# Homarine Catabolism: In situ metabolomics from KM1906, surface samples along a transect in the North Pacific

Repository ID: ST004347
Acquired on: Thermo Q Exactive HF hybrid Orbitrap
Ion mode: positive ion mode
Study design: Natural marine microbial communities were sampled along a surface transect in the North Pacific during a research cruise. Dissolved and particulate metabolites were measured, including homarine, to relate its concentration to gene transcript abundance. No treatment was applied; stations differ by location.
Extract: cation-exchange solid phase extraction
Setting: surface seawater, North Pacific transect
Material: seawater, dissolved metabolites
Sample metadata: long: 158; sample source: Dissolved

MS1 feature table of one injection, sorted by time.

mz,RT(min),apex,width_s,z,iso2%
195.975,21.40,1.6e4,9,-,-
280.984,21.42,1.7e4,18,-,-
159.157,21.42,1.7e4,6,-,-
67.042,21.42,1.7e4,32,-,-
202.144,21.42,1.6e4,39,-,-
200.201,21.43,1.5e4,6,-,-
232.114,21.46,2.0e4,14,-,-
354.994,21.46,1.8e4,36,-,-
119.063,21.46,1.8e4,61,-,-
280.163,21.46,1.5e4,13,-,-
124.042,21.49,2.5e4,21,-,-
128.082,21.49,2.1e4,40,-,-
299.943,21.49,1.7e4,14,-,-
506.853,21.51,1.8e4,21,-,-
264.890,21.51,1.6e4,8,-,-
173.081,21.51,1.5e4,30,-,-
117.066,21.51,1.5e4,15,-,-
237.076,21.53,1.9e4,45,-,-
136.076,21.53,1.6e4,21,-,-
255.116,21.54,1.6e4,11,-,-
227.285,21.54,1.5e4,6,-,-
122.097,21.57,1.8e4,51,-,-
94.046,21.57,1.8e4,20,-,-
233.123,21.57,1.8e4,25,-,-
340.268,21.57,1.5e4,15,-,-
174.113,21.59,2.0e4,54,-,-
239.932,21.59,1.7e4,21,-,-
128.071,21.59,1.5e4,22,-,-
172.133,21.62,2.0e4,23,-,-
240.143,21.66,1.6e4,7,-,-
124.042,21.68,2.7e4,11,-,-
163.033,21.68,1.8e4,25,-,-
395.920,21.68,1.5e4,4,-,-
157.123,21.70,1.5e4,48,-,-
261.121,21.70,1.5e4,17,-,-
411.057,21.73,1.6e4,6,-,-
91.030,21.74,1.5e4,20,-,-
232.114,21.77,1.7e4,14,-,-
124.041,21.79,2.6e4,10,-,-
212.165,21.79,1.8e4,16,-,-
524.859,21.79,1.6e4,16,-,-
75.094,21.80,1.5e4,9,-,-
482.838,21.84,1.8e4,9,-,-
178.903,21.84,1.7e4,31,-,-
87.067,21.84,1.5e4,65,-,-
99.075,21.84,1.5e4,10,-,-
230.140,21.88,1.5e4,31,-,-
111.117,21.90,2.0e4,7,-,-
124.044,21.90,1.6e4,4,-,-
506.853,21.93,1.5e4,5,-,-
